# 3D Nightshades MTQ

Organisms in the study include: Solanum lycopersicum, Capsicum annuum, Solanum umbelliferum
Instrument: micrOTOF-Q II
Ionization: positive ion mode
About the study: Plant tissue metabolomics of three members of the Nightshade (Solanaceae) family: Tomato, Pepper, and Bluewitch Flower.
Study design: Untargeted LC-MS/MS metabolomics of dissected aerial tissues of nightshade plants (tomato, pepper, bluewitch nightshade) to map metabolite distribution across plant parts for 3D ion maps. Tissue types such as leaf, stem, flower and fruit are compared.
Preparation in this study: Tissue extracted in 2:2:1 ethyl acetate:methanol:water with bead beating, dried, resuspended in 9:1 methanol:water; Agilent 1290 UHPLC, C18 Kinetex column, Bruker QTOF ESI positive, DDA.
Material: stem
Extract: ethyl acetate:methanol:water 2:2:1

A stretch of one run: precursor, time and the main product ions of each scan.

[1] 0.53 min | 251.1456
ProductMz	89.0362	107.0485	117.0342	123.0427	135.0452	136.0481	145.0297	163.0417	164.0443	234.1154
rel_int	9	5	40	5	100	5	54	88	13	4

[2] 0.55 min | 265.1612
ProductMz	117.0344	145.0295	146.0323	149.0613	177.0581	178.0603	248.1305
rel_int	33	100	7	16	67	7	11

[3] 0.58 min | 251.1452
ProductMz	89.0366	107.0494	117.0345	135.0448	145.0295	146.0328	163.0408	164.0425
rel_int	8	4	38	79	49	4	100	7

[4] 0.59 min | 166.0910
ProductMz	91.0528	103.0531	104.0569	120.0810	121.0846
rel_int	4	72	5	100	11

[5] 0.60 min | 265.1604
ProductMz	117.0327	120.0793	145.0284	146.0297	149.0601	177.0568	248.1265
rel_int	27	7	100	5	24	47	4

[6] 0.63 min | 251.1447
ProductMz	89.0376	107.0485	117.0339	135.0448	136.0480	145.0293	163.0411	164.0430
rel_int	5	6	43	84	6	56	100	10

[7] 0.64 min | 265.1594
ProductMz	117.0338	120.0812	134.0357	145.0293	146.0329	149.0621	150.0592	177.0582
rel_int	24	7	5	100	11	20	4	40

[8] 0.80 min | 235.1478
ProductMz	91.0522	97.0313	103.0515	107.0764	119.0481	142.0734	147.0457	148.0464	218.1260
rel_int	23	4	9	5	85	5	100	8	6

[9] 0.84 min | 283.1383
ProductMz	122.0407	123.0788	137.0615	138.0632	153.0596	161.0364	204.0371	214.0273	221.0890	266.1360
rel_int	11	17	100	20	34	11	14	22	13	12

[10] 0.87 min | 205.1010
ProductMz	115.0576	117.0619	118.0645	119.0684	130.0649	132.0799	142.0668	143.0729	144.0828	146.0630
rel_int	10	11	100	8	18	25	20	43	19	51

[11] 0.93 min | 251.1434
ProductMz	89.0359	107.0487	117.0340	135.0439	136.0478	145.0285	163.0407	164.0421
rel_int	8	5	34	73	6	44	100	13

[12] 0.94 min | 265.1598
ProductMz	117.0344	134.0357	145.0292	146.0327	149.0612	177.0566
rel_int	42	5	100	8	20	43

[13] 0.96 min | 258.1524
ProductMz	97.0250	110.0203	122.0338	123.0457	137.0601	138.0638	161.0601	170.0580	241.0896	256.2761
rel_int	5	8	15	5	100	13	5	7	5	5

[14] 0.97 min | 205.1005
ProductMz	117.0666	118.0657	130.0650	132.0803	142.0675	143.0736	144.0796	146.0605	159.0907	170.0653
rel_int	10	100	12	26	15	29	29	56	14	14

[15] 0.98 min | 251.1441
ProductMz	89.0366	107.0495	117.0338	135.0451	136.0494	145.0294	163.0411	164.0430	234.1148
rel_int	7	5	34	62	4	43	100	11	5

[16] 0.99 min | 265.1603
ProductMz	117.0338	134.0379	145.0293	146.0324	149.0606	177.0566
rel_int	40	7	100	9	21	44

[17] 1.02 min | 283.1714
ProductMz	137.0505	138.0337	153.0557	154.0571	167.0666	195.0728	220.1027	225.0862	264.1268	266.1444
rel_int	14	15	100	10	13	10	7	8	7	25

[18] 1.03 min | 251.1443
ProductMz	89.0368	107.0487	117.0347	135.0446	145.0299	163.0416	164.0452
rel_int	5	5	31	63	37	100	8

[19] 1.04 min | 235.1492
ProductMz	91.0526	119.0502	120.0546	147.0466	148.0497
rel_int	11	62	5	100	7

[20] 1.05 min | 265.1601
ProductMz	89.0370	117.0340	145.0299	146.0332	149.0606	177.0575
rel_int	4	40	100	6	19	42

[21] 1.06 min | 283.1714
ProductMz	138.0333	153.0568	154.0571	266.1413
rel_int	14	100	13	30

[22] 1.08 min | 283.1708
ProductMz	114.0887	120.0809	138.0288	153.0551	154.0628	266.1421	267.1463
rel_int	6	5	13	100	12	47	6

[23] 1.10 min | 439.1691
ProductMz	147.0447	163.0455	188.0745	217.1342	251.1412	260.1411	277.1664	278.1598	437.1671	439.1634
rel_int	49	6	11	7	5	12	29	14	13	100

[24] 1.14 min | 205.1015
ProductMz	115.0547	117.0612	118.0662	130.0661	132.0787	142.0677	143.0735	144.0810	146.0609	170.0621
rel_int	20	16	100	19	20	32	42	35	53	16

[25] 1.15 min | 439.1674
ProductMz	114.1035	147.0450	188.0748	218.1221	260.1422	277.1680	278.1462	302.1489	344.1764	439.1613
rel_int	3	23	7	5	12	26	10	3	4	100

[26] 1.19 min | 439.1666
ProductMz	114.1036	147.0453	148.0456	188.0747	218.1223	260.1418	277.1680	278.1532	301.1654	439.1659
rel_int	7	47	5	20	7	13	34	8	5	100

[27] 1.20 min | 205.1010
ProductMz	115.0559	117.0603	118.0664	130.0648	132.0806	142.0672	143.0736	144.0817	146.0620	170.0637
rel_int	20	13	100	19	29	18	42	31	64	14

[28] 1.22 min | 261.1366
ProductMz	117.0328	121.0346	132.0744	145.0294	146.0632	149.0677	162.0347	163.0446	170.0534	177.0575
rel_int	69	14	11	100	8	14	11	12	10	34

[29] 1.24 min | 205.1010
ProductMz	115.0558	117.0616	118.0663	119.0682	132.0815	142.0655	143.0736	144.0813	146.0619	170.0605
rel_int	13	14	100	10	29	20	45	35	62	11

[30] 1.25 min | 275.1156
ProductMz	110.0722	119.0496	120.0736	147.0425	177.0910	183.0100	200.1584	217.1078	258.0471	275.1137
rel_int	6	11	4	32	6	6	5	8	6	100

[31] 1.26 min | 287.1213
ProductMz	123.0459	125.0150	135.0434	153.0127	163.0428	171.0233	173.0224	206.1228	270.0927	272.0893
rel_int	32	19	64	19	49	73	26	43	100	20

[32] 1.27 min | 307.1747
ProductMz	117.0383	145.0301	177.0590	215.1461	243.1733	251.0917	272.1465	290.1635	305.1584	307.1743
rel_int	7	38	18	41	20	22	12	12	100	12

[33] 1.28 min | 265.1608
ProductMz	117.0351	134.0368	145.0306	146.0332	149.0615	177.0580	178.0607
rel_int	43	5	100	5	21	43	4

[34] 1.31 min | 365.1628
ProductMz	145.0315	163.0379	168.0837	177.0567	185.0418	228.0921	231.0587	323.1249	363.1636	365.1591
rel_int	9	12	7	7	6	7	6	5	30	100

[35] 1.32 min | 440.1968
ProductMz	93.0661	110.0969	147.0419	177.0575	218.1254	265.1549	277.1658	278.1409	279.1394	440.1934
rel_int	10	10	23	6	7	14	10	96	12	100

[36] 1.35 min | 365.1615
ProductMz	117.0355	145.0268	149.0565	177.0537	305.1604	321.1291	330.2222	362.2083	363.1621	365.1598
rel_int	10	9	8	19	10	6	9	7	58	100

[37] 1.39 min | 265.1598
ProductMz	117.0342	121.0290	123.0412	145.0299	146.0324	149.0611	163.0412	177.0579	207.0686
rel_int	48	10	8	100	9	31	16	62	11

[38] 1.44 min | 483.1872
ProductMz	136.0747	137.0580	152.0661	177.0555	208.0718	258.1484	264.1233	265.1332	481.2030	483.1830
rel_int	1	1	1	1	1	1	2	1	3	100

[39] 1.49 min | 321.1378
ProductMz	117.0390	145.0294	177.0527	259.1213	261.1332	262.1304	266.0753	277.1356	319.1387	321.1366
rel_int	5	13	15	6	32	9	7	5	100	20

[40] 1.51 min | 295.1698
ProductMz	103.0389	119.0481	120.0799	129.1018	145.0304	147.0459	148.0462	163.0451	175.0400	207.0665
rel_int	17	83	29	14	14	69	15	15	100	85

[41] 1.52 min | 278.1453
ProductMz	91.0522	92.0558	93.0684	110.0954	145.0261	147.0443	151.0420	152.0464	177.0590	221.0820
rel_int	28	6	37	20	9	23	100	6	8	7

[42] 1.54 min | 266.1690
ProductMz	112.1120	117.0342	123.0447	124.0467	145.0291	146.0325	149.0603	177.0572	178.0597	222.1145
rel_int	20	38	95	8	100	9	15	55	9	33

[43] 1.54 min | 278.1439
ProductMz	91.0524	93.0686	110.0958	111.0998	145.0293	147.0444	151.0418	152.0443	221.0799	278.1405
rel_int	17	27	13	3	4	3	52	6	3	100

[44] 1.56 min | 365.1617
ProductMz	111.0438	123.0477	136.0641	144.1016	147.0473	204.1269	305.1550	306.1629	363.1613	365.1591
rel_int	4	4	18	7	6	6	19	6	84	100

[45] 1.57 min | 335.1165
ProductMz	145.0297	234.1241	275.1118	276.1119	277.1157	333.1169
rel_int	5	5	43	5	4	100

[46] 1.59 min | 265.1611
ProductMz	117.0351	123.0449	145.0304	146.0328	149.0611	177.0582	178.0598
rel_int	38	7	100	6	18	50	4

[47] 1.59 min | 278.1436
ProductMz	91.0525	93.0679	110.0961	151.0417	152.0449	221.0829	278.1413
rel_int	16	29	15	64	6	5	100

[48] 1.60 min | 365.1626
ProductMz	99.0403	136.0637	137.0664	145.0303	163.0444	218.1054	305.1584	306.1622	363.1649	365.1584
rel_int	5	12	5	7	5	5	20	6	80	100

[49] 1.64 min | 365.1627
ProductMz	136.0627	145.0266	147.0462	164.0755	177.0565	204.1293	274.1348	305.1608	363.1655	365.1589
rel_int	23	7	6	5	16	12	3	28	75	100

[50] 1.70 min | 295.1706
ProductMz	91.0536	119.0494	147.0456	148.0491	157.0419	175.0412	176.0462	179.0722	207.0678	208.0694
rel_int	10	77	84	11	12	100	11	12	95	12

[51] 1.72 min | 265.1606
ProductMz	89.0350	112.1123	117.0346	135.0449	145.0301	163.0406	164.0421	177.0567	220.0992	222.1141
rel_int	11	24	40	70	42	100	13	9	24	10

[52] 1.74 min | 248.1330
ProductMz	91.0544	93.0691	94.0752	110.0953	111.0978	121.0294	122.0310	147.0445	163.0363	248.1306
rel_int	13	29	3	39	3	48	5	7	3	100

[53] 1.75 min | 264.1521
ProductMz	112.1123	117.0349	120.0815	124.1160	129.1384	135.0446	145.0306	163.0416	177.0593	220.1013
rel_int	23	48	18	11	11	63	54	100	10	21

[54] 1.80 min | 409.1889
ProductMz	141.1027	177.0570	230.1411	268.0783	349.1856	350.1887	407.1902	409.1846
rel_int	1	1	1	1	4	1	15	100

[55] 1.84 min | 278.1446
ProductMz	91.0531	93.0689	110.0966	151.0422	152.0444	221.0838	278.1422
rel_int	14	29	18	70	4	5	100

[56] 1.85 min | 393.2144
ProductMz	91.0499	107.0833	120.0812	121.1056	138.0871	177.0564	278.1392	279.1392	391.1946	393.2099
rel_int	12	16	8	8	9	8	36	8	29	100

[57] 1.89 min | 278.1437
ProductMz	91.0530	92.0562	93.0690	110.0951	119.0495	120.0813	151.0424	152.0443	259.1469	278.1405
rel_int	10	5	23	11	3	12	34	4	3	100

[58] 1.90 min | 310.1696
ProductMz	91.0516	110.0973	145.0320	147.0467	175.0425	181.0525	207.0665	251.0933	252.0990	308.1522
rel_int	7	8	7	7	12	20	11	100	20	22

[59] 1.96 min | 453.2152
ProductMz	300.0600	329.0678	330.0726	354.0741	393.2104	451.2156	453.2112
rel_int	5	5	6	5	21	100	16

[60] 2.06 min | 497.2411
ProductMz	437.2366	495.2422	497.2382
rel_int	15	100	32

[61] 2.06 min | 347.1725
ProductMz	107.0895	118.0361	132.0584	137.0663	145.0292	176.0901	177.0622	187.0812	309.0834	347.1693
rel_int	6	8	11	8	11	7	7	6	9	100

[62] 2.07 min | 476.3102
ProductMz	103.0400	119.0488	136.0779	147.0445	177.0588	207.0704	291.1122	315.1790	330.1343	367.1122
rel_int	100	66	38	49	98	41	46	53	45	44

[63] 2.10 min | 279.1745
ProductMz	103.0530	120.0813	121.0851
rel_int	10	100	11

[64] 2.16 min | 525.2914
ProductMz	145.0282	177.0556	189.0908	207.0628	219.1033	220.1026	521.2500	522.2553	523.2614	525.2838
rel_int	12	25	13	9	54	14	11	16	25	100

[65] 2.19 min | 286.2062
ProductMz	101.0579	109.0930	135.0817	137.0665	152.0820	225.1116	226.1180	227.1292	228.1312	286.2025
rel_int	9	9	20	15	12	45	7	100	11	11

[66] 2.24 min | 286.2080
ProductMz	99.0430	101.0586	109.0934	113.0589	127.0753	137.0958	227.1303	228.1324	286.2046
rel_int	6	6	7	4	8	16	100	12	7

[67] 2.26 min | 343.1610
ProductMz	103.0518	117.0692	131.0520	137.0605	138.0614	147.0776	163.0741	175.0761	183.0955	281.0866
rel_int	18	18	17	100	26	18	13	66	14	14

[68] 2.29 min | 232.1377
ProductMz	91.0543	92.0572	93.0690	105.0330	106.0349	110.0959	126.0922	232.1360
rel_int	26	2	37	49	5	37	4	100

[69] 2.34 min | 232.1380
ProductMz	91.0538	93.0686	94.0724	105.0322	106.0378	110.0973	111.0998	122.0632	124.1103	232.1366
rel_int	21	52	3	37	5	32	4	3	3	100

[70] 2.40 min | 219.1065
ProductMz	128.0649	129.0727	131.0802	141.0702	145.0654	146.0763	158.0745	160.0562	174.0721	186.0723
rel_int	36	100	42	43	32	23	70	23	69	21

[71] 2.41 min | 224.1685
ProductMz	91.0523	93.0693	95.0812	96.0785	124.1135	125.1157	140.1081	141.1106	142.1196	224.1657
rel_int	73	62	11	12	100	10	26	10	16	18

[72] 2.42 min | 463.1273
ProductMz	124.0395	154.0484	192.0771	313.0755	330.1395	331.1460	343.0866	367.0850	427.1052	461.2609
rel_int	17	18	32	23	100	26	46	18	39	30

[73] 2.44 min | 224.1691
ProductMz	91.0536	93.0682	95.0827	96.0754	97.0898	98.9728	124.1129	125.1149	140.1104	224.1678
rel_int	21	40	6	5	5	6	100	14	12	13

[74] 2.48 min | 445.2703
ProductMz	121.0283	122.0959	224.1636	261.1340	274.1332	362.2013	363.2044	412.2074	430.2283	442.1600
rel_int	15	33	34	20	24	100	62	18	31	41

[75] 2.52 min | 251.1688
ProductMz	135.0796	146.0741	158.0735	159.0822	160.0896	161.0969	173.0991	175.1113	200.1246	215.1434
rel_int	37	33	60	62	100	84	62	53	29	42

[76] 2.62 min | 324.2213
ProductMz	91.0529	93.0701	109.1024	124.1126	125.1180	322.2136	324.2183
rel_int	4	12	2	50	4	2	100

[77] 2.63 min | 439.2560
ProductMz	106.0695	109.0978	159.0884	201.0472	203.0587	261.1850	263.2010	275.1789	299.1960	437.2263
rel_int	54	74	45	51	100	63	46	48	52	67

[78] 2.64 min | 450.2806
ProductMz	102.0660	133.0863	270.2800	329.0706	358.1673	412.2098	413.0862	430.2215	431.2245	448.2317
rel_int	25	22	10	16	13	15	9	38	13	100

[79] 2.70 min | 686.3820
ProductMz	113.0605	301.0731	302.0768	343.2263	361.2372	422.3262	600.3757	642.3840	643.3875	686.3744
rel_int	92	23	19	11	17	15	18	100	34	100

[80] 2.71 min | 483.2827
ProductMz	91.0511	93.0672	103.0387	110.0983	121.1031	137.0631	217.1309	253.1986	301.2125	337.1041
rel_int	47	100	60	40	38	35	39	47	41	49

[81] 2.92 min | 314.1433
ProductMz	93.0706	103.0539	117.0339	121.0637	145.0296	146.0338	149.0604	151.0410	177.0570	314.1425
rel_int	7	15	27	69	100	9	13	7	23	6

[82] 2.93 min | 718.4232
ProductMz	219.1059	314.1442	339.0940	369.2272	370.2187	385.1328	526.2415	527.2441	715.3563	716.3349
rel_int	22	19	20	73	21	15	100	32	43	21

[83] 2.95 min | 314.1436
ProductMz	89.0361	91.0519	93.0671	103.0527	117.0330	121.0648	145.0294	146.0309	149.0614	177.0549
rel_int	10	14	17	25	21	64	100	7	20	40

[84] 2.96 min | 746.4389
ProductMz	113.0583	255.2099	277.1827	345.2445	346.2495	347.2589	348.2628	406.3326	407.3366	746.4342
rel_int	17	3	7	36	9	8	4	11	4	100

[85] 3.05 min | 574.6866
ProductMz	89.0594	102.0647	112.0756	124.0882	133.0857	177.0624	221.1423	231.0552	478.2382	572.2990
rel_int	33	38	11	16	100	12	18	11	12	17

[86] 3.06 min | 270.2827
ProductMz	105.0695	107.0866	119.0882	131.0821	143.0856	145.1031	157.1072	159.1153	227.1816	270.2816
rel_int	13	7	7	6	13	6	6	6	6	100

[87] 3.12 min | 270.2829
ProductMz	105.0675	119.0885	131.0861	133.1060	143.0860	145.1016	159.1161	161.1310	185.1316	270.2800
rel_int	33	21	14	14	14	11	12	12	11	100

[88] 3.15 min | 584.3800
ProductMz	104.1049	113.0596	277.1834	283.2033	285.1276	345.2440	346.2406	347.2602	406.3332	584.3760
rel_int	6	26	16	6	6	29	8	6	11	100

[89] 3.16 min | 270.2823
ProductMz	105.0685	119.0855	131.0816	145.0985	157.1021	158.1118	185.1330	199.1494	216.1863	270.2832
rel_int	17	15	10	17	11	6	7	9	6	100

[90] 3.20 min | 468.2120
ProductMz	128.0611	144.1034	223.1642	268.0915	283.1191	432.1907	450.1977	451.1959	466.2656	468.2084
rel_int	10	10	7	8	7	11	47	11	9	100

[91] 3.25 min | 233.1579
ProductMz	123.0783	135.0820	151.0753	158.0725	159.0837	161.0948	162.0688	172.0891	173.0955	177.0926
rel_int	28	23	100	25	38	14	20	22	21	33

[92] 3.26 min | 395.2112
ProductMz	151.0770	152.0811	159.0823	163.0783	177.0933	178.0963	191.1075	205.1252	233.1558	234.1597
rel_int	94	6	5	8	83	9	10	20	100	11

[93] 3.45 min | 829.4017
ProductMz	137.0717	222.1608	250.1584	251.1612	310.1936	312.2086	338.1882	339.1898
rel_int	6	6	100	12	18	4	16	5

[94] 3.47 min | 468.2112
ProductMz	109.1043	136.0775	144.1044	288.1457	382.1887	432.1909	450.1971	451.1947	465.2552	468.2050
rel_int	6	6	10	12	7	10	30	14	5	100

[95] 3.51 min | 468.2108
ProductMz	133.1003	144.1061	235.1401	270.1328	288.1480	306.1537	433.1935	450.2014	451.2097	468.2088
rel_int	4	9	5	5	12	5	4	28	7	100

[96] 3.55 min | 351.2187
ProductMz	109.0980	119.0541	125.0638	131.0800	175.0367	207.0713	211.0623	270.1233	349.1752	351.2169
rel_int	5	3	3	3	2	4	3	2	4	100

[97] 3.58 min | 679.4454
ProductMz	301.0765	350.1934	351.2161	352.2205	353.2358	417.2564	597.3432	633.3458	639.3304	677.3465
rel_int	7	6	100	24	27	10	5	5	25	5

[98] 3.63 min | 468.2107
ProductMz	199.1506	209.1348	213.1648	227.1528	319.2439	320.2480	337.2548	338.2575	412.2849	413.2878
rel_int	15	22	16	22	36	10	84	17	100	26

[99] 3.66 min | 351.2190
ProductMz	91.0540	119.0467	147.0435	157.0470	175.0408	179.0769	191.1436	207.0720	333.2140	351.2173
rel_int	9	13	18	8	26	8	7	33	7	100

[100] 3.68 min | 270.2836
ProductMz	91.0511	93.0637	95.0856	105.0701	109.0979	111.0841	119.0856	133.1003	147.1169	270.2814
rel_int	18	13	11	11	13	10	14	18	12	100
